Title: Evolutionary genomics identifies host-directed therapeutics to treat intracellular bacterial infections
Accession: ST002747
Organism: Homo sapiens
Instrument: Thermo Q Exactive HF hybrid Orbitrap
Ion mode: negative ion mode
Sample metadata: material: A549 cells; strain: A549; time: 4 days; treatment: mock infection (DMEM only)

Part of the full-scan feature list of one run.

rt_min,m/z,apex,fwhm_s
5.95,696.300,6.6e5,5
5.95,1552.130,6.0e5,8
5.95,1228.022,2.9e5,3
5.95,693.302,2.3e5,4
5.95,845.052,2.1e5,2
5.96,570.511,2.0e5,3
5.96,327.233,1.9e5,3
5.96,301.795,7.6e5,3
5.96,882.623,2.7e5,4
5.96,818.639,2.5e5,3
5.96,1560.133,1.9e5,6
5.97,814.599,1.8e6,8
5.97,829.617,1.7e6,8
5.97,1534.123,9.1e5,4
5.97,1304.051,8.9e5,5
5.97,789.586,7.0e5,5
5.97,407.390,3.8e5,4
5.97,596.262,3.0e5,5
5.97,822.405,2.9e5,7
5.97,881.612,2.9e5,6
5.97,625.517,2.8e5,7
5.97,912.598,2.2e5,6
5.98,650.499,1.6e6,5
5.98,1286.041,1.5e6,4
5.98,574.479,7.0e5,6
5.98,1553.134,5.7e5,4
5.98,1509.110,2.8e5,4
5.98,926.612,2.3e5,7
5.99,581.538,2.9e5,2
5.99,920.639,2.4e5,3
5.99,381.374,1.3e6,5
5.99,566.516,5.2e5,4
5.99,816.613,5.1e5,8
5.99,301.786,4.6e5,4
5.99,1254.036,3.8e5,3
5.99,836.421,2.5e5,6
5.99,1561.137,2.2e5,4
6.00,460.347,6.6e5,4
6.00,638.333,5.2e5,4
6.00,824.420,4.0e5,4
6.01,1511.124,4.0e5,5
6.01,838.435,4.0e5,5
6.01,572.433,2.7e5,4
6.01,1508.106,2.1e5,4
6.01,339.327,1.8e5,4
6.02,792.580,6.0e5,4
6.02,817.620,2.0e5,8
6.02,800.560,6.7e5,5
6.02,876.614,4.1e5,4
6.02,862.598,3.2e5,4
6.02,809.584,2.7e5,4
6.02,892.604,2.4e5,8
6.02,235.121,2.2e5,10
6.03,812.582,1.5e6,5
6.03,1502.118,1.3e6,4
6.03,798.368,9.5e5,4
6.03,790.552,7.0e5,6
6.03,784.353,6.4e5,5
6.03,1476.100,5.5e5,4
6.03,1466.059,3.2e5,4
6.03,720.536,2.8e5,5
6.03,716.187,2.5e5,3
6.03,803.564,2.0e5,4
6.04,853.613,9.2e5,6
6.04,781.353,4.6e5,4
6.04,1442.060,4.0e5,5
6.04,716.875,2.9e5,3
6.04,445.354,2.8e5,3
6.04,798.529,2.4e5,4
6.04,919.622,2.2e5,7
6.05,1434.054,1.2e6,4
6.05,416.022,2.4e5,4
6.05,810.404,2.3e5,3
6.05,1528.131,6.5e5,7
6.05,703.552,2.5e5,13
6.05,256.083,1.9e5,6
6.05,637.469,1.8e5,4
6.06,608.527,9.4e5,4
6.06,852.613,9.3e5,7
6.06,606.475,2.8e5,5
6.07,622.543,1.6e6,4
6.07,623.489,1.0e6,10
6.07,609.474,6.1e5,4
6.07,605.528,4.2e5,5
6.07,591.573,3.7e5,4
6.07,562.521,2.4e5,4
6.07,854.430,2.2e5,4
6.07,465.326,2.1e5,4
6.08,1552.131,1.1e6,5
6.08,768.358,7.5e5,5
6.08,838.597,6.6e5,6
6.08,1492.076,4.7e5,4
6.08,917.615,1.5e6,6
6.08,782.372,9.5e5,4
6.08,759.569,6.4e5,4
6.08,772.522,3.1e5,4
6.08,1530.139,2.7e5,8
6.08,1249.817,2.6e5,4
6.08,829.540,2.0e5,4
6.08,681.567,2.0e5,8
6.09,1460.073,6.8e5,4
6.09,720.335,6.5e5,5
6.09,1578.149,5.2e5,6
6.09,765.358,4.4e5,4
6.09,1098.813,3.5e5,3
6.09,1540.133,3.0e5,4
6.09,1468.072,2.1e5,8
6.09,951.594,1.8e5,4
6.10,301.791,9.1e5,8
6.11,766.906,4.1e5,4
6.11,848.543,4.1e5,6
6.11,783.376,3.2e5,4
6.11,760.627,2.1e5,3
6.11,1537.097,7.2e5,3
6.11,767.152,3.0e5,3
6.11,742.169,2.4e5,5
6.11,1135.720,2.2e5,6
6.12,1518.089,3.0e5,6
6.12,359.154,1.8e5,14
6.13,459.327,2.0e5,6
6.14,878.631,5.8e5,5
6.14,864.614,4.6e5,4
6.14,649.508,7.5e5,13
6.14,1537.140,5.3e5,2
6.14,1562.155,2.6e5,11
6.14,807.596,2.5e5,3
6.15,529.463,6.0e5,5
6.16,811.599,5.9e5,8
6.16,1513.139,4.3e5,3
6.16,728.558,4.2e5,5
6.16,824.544,2.2e5,6
6.17,604.459,1.6e6,4
6.17,785.583,1.4e6,4
6.17,880.647,3.7e5,5
6.17,760.516,3.6e5,4
6.17,1436.105,2.5e5,3
6.17,944.633,2.0e5,5
6.17,1546.173,1.9e5,3
6.17,883.627,1.8e5,3
6.17,1462.124,7.6e5,5
6.17,837.614,3.1e5,5
6.17,471.385,2.8e5,4
6.17,866.629,2.7e5,8
6.17,1548.190,2.7e5,5
6.17,704.525,2.6e5,5
6.17,1508.165,2.3e5,3
6.18,598.517,1.1e6,4
6.18,1523.186,3.8e5,3
6.18,571.498,2.3e5,4
6.18,1282.068,2.0e5,4
6.18,872.263,1.8e5,3
6.19,579.531,7.0e5,5
6.19,704.560,5.2e5,5
6.19,623.453,3.7e5,4
6.19,1261.057,3.4e5,4
6.19,535.521,3.2e5,5
6.19,943.629,3.1e5,7
6.19,1498.178,2.9e5,3
6.19,1437.111,2.4e5,3
6.19,770.961,2.3e5,4
6.19,1442.060,2.1e5,2
6.19,706.342,1.8e5,3
6.20,833.612,1.5e6,6
6.20,601.517,1.0e6,4
6.20,1468.078,6.4e5,5
6.20,637.469,5.2e5,4
6.20,894.625,4.1e5,4
6.20,574.498,3.9e5,3
6.20,439.307,2.8e5,23
6.20,1518.116,2.5e5,4
6.20,1590.202,2.0e5,6
6.20,1484.164,1.8e5,3
6.20,538.521,1.0e6,4
6.20,712.530,9.0e5,16
6.20,1264.056,6.8e5,3
6.20,826.400,4.7e5,4
6.20,1524.195,4.7e5,4
6.20,1494.119,4.0e5,6
6.20,1549.198,2.7e5,4
6.20,1573.196,2.1e5,3
6.21,705.566,3.7e5,6
6.21,652.515,3.6e5,5
6.21,1482.905,3.4e5,5
6.21,812.384,3.2e5,4
6.21,730.397,2.6e5,4
6.21,620.455,1.9e5,4
6.22,838.598,1.2e6,5
6.22,1444.114,8.9e5,4
6.22,301.788,6.8e5,7
6.22,834.615,3.9e5,6
6.22,1056.803,2.8e5,2
6.22,724.899,2.6e5,2
6.22,1500.077,2.3e5,4
6.22,810.404,2.2e5,3
6.22,763.549,2.1e5,5
6.22,796.389,2.1e5,4
6.22,858.624,1.5e6,10
6.22,1450.065,1.2e6,4
6.22,1279.826,4.7e5,5
6.22,1510.182,3.1e5,4
6.22,806.532,2.9e5,4
6.22,1574.210,2.2e5,7
6.23,1520.142,4.5e5,5
6.23,1476.081,3.9e5,5
6.23,800.560,3.1e5,4
6.23,567.519,2.5e5,4
6.23,608.527,2.5e5,5
6.25,1488.138,7.0e5,6
6.25,807.624,1.2e6,7
6.25,606.483,7.9e5,5
6.25,566.516,5.5e5,4
6.25,552.500,4.1e5,5
6.25,1477.083,3.6e5,5
6.25,860.631,2.9e5,8
6.25,1591.205,2.2e5,3
6.25,1575.215,1.8e5,4
6.27,1550.212,1.3e6,5
6.27,730.576,8.2e5,6
6.27,1515.156,2.3e5,9
6.28,591.464,1.3e6,4
6.28,1496.143,8.7e5,6
6.28,1536.198,8.1e5,4
6.28,588.464,6.0e5,4
6.29,896.641,1.0e6,7
6.29,882.624,7.0e5,7
6.29,886.617,2.7e5,5
6.30,1576.225,5.2e5,4
6.30,301.796,4.5e5,5
6.30,808.389,2.1e5,3
6.30,794.374,2.1e5,4
6.31,869.612,5.2e5,17
6.31,1562.211,3.5e5,4
6.31,1135.764,3.5e5,4
6.31,782.374,2.8e5,5
6.31,768.358,2.3e5,4
6.31,1492.925,2.1e5,6
6.31,807.586,1.8e5,8
6.31,872.599,1.8e5,4
6.31,674.514,1.2e6,5
6.31,596.525,5.7e5,4
6.31,762.546,5.6e5,4
6.31,538.521,4.1e5,4
6.31,802.562,3.6e5,5
6.31,704.524,3.3e5,4
6.31,819.629,2.4e5,5
6.31,593.528,2.3e5,3
6.32,813.614,1.2e6,6
6.32,780.556,1.2e6,5
6.32,610.542,7.8e5,4
6.32,906.636,5.3e5,4
6.32,613.517,4.4e5,3
6.32,1289.846,3.2e5,4
6.32,1148.771,1.8e5,4
6.33,574.498,3.2e5,4
6.33,819.580,2.5e5,3
6.34,601.517,9.9e5,4
6.34,880.646,6.6e5,5
6.34,585.530,4.7e5,4
6.34,762.964,2.8e5,5
6.34,837.614,2.7e5,5
6.34,311.169,8.5e5,8
6.34,1446.130,5.3e5,6
6.34,866.631,4.4e5,4
6.34,756.591,2.6e5,4
6.34,1240.056,2.3e5,3
6.35,821.284,8.5e5,4
6.35,763.523,3.1e5,4
6.35,297.153,3.1e5,6
6.35,1290.850,2.6e5,4
6.36,1472.145,1.2e6,4
6.36,794.266,8.0e5,3
6.36,782.532,4.1e5,5
6.36,885.581,3.7e5,4
6.36,1032.805,3.5e5,4
6.36,1405.076,2.8e5,5
6.36,768.522,1.8e5,3
6.36,353.200,1.8e5,4
6.37,1402.065,1.8e6,4
6.37,339.200,4.5e5,8
6.37,592.532,2.7e5,5
6.37,421.405,1.7e6,5
6.37,265.148,6.3e5,8
6.37,801.295,6.1e5,4
6.37,1522.158,5.6e5,6
6.37,686.510,4.1e5,4
6.37,700.199,3.9e5,6
6.38,699.523,1.1e6,4
6.38,325.184,7.8e5,9
6.38,884.638,3.2e5,7
6.38,1266.840,2.7e5,4
6.38,1432.078,2.7e5,4
6.38,493.360,2.7e5,23
6.38,681.568,2.2e5,20
6.38,769.520,1.9e5,5
6.39,1428.081,6.0e5,5
6.39,677.534,3.4e5,6
6.39,1520.109,3.2e5,5
6.39,890.640,3.0e5,5
6.39,831.594,1.8e5,6
6.40,415.307,9.2e5,444
6.40,685.506,7.8e5,4
6.40,1470.097,2.8e5,6
6.40,736.368,2.8e5,5
6.40,632.490,2.1e5,4
6.40,1444.077,2.0e5,7
6.40,255.225,1.8e5,5
6.40,301.793,7.7e5,7
6.40,635.490,3.4e5,4
6.40,682.507,3.2e5,4
6.40,1499.157,2.9e5,12
6.40,650.509,2.8e5,5
6.40,637.505,2.6e5,5
6.41,1562.152,3.3e5,4
6.41,1082.820,3.3e5,4
6.41,750.904,2.5e5,5
6.41,441.395,2.1e5,6
6.41,833.552,1.9e5,5
6.42,1502.095,1.5e6,4
6.42,676.528,6.2e5,7
6.42,853.610,4.8e5,4
6.42,1521.112,4.2e5,4
6.42,750.169,4.0e5,5
6.42,1494.092,3.4e5,6
6.42,935.597,2.9e5,5
6.42,779.602,2.3e5,5
6.42,1101.718,2.2e5,4
6.42,697.440,1.8e5,13
6.42,813.543,2.8e5,6
6.42,858.657,1.9e5,4
6.43,756.556,1.5e6,9
6.43,856.647,1.2e6,5
6.43,780.556,1.1e6,5
6.43,842.632,1.0e6,8
6.43,1478.097,9.5e5,5
6.43,674.351,8.2e5,4
6.43,1512.135,5.3e5,3
6.43,832.549,4.2e5,6
6.43,708.522,3.7e5,5
6.43,793.616,3.0e5,4
6.43,922.656,2.6e5,10
6.43,316.104,2.6e5,14
6.43,596.547,2.4e5,5
6.43,1548.168,1.9e5,4
6.44,843.667,1.3e6,5
6.44,817.648,9.0e5,3
6.44,711.522,6.5e5,6
6.44,1538.152,3.4e5,6
6.44,823.619,2.6e5,5
6.44,672.417,1.7e5,12
6.45,829.649,8.8e5,5
6.45,803.632,4.8e5,4
6.45,1488.137,4.5e5,6
6.45,810.406,2.7e5,4
6.45,879.631,2.1e5,4
6.45,808.553,1.9e5,5
6.45,878.630,1.8e5,4
6.46,812.384,3.5e5,4
6.46,796.389,2.7e5,4
6.46,338.198,2.5e5,9
6.47,803.595,7.7e5,6
6.47,1489.141,3.7e5,5
6.48,223.028,4.2e5,5
6.48,239.060,2.8e5,6
6.48,734.372,9.1e5,4
6.48,826.399,4.0e5,4
6.48,1099.273,2.3e5,3
6.49,748.388,9.8e5,4
6.49,606.378,1.8e5,4
6.51,1541.172,3.4e5,5
6.51,301.785,2.2e5,7
6.51,1514.151,5.5e5,10
6.51,914.613,3.8e5,8
6.51,928.629,3.6e5,9
6.52,866.467,2.7e5,7
6.53,1540.165,5.0e5,4
6.53,852.661,2.3e5,7
6.53,772.587,7.1e5,6
6.53,599.490,2.5e5,4
6.53,822.581,1.9e5,6
6.53,501.432,1.9e5,5
6.56,301.795,4.3e5,4
6.56,852.451,2.7e5,8
6.57,768.940,2.0e5,3
6.58,608.491,5.1e5,11
6.59,662.509,3.6e5,4
6.59,658.507,2.8e5,4
6.59,850.436,1.9e5,3
6.59,657.511,1.8e5,4
6.59,611.490,1.0e6,11
6.59,675.522,7.4e5,8
6.59,661.506,4.9e5,5
6.59,465.326,2.0e5,4
6.60,880.645,4.1e5,12
6.60,866.631,3.2e5,11
6.60,720.337,2.9e5,7
6.60,609.494,2.3e5,4
6.60,522.526,2.0e5,4
6.60,577.416,1.8e5,19
6.60,745.459,1.8e5,22
6.61,1538.117,8.5e5,4
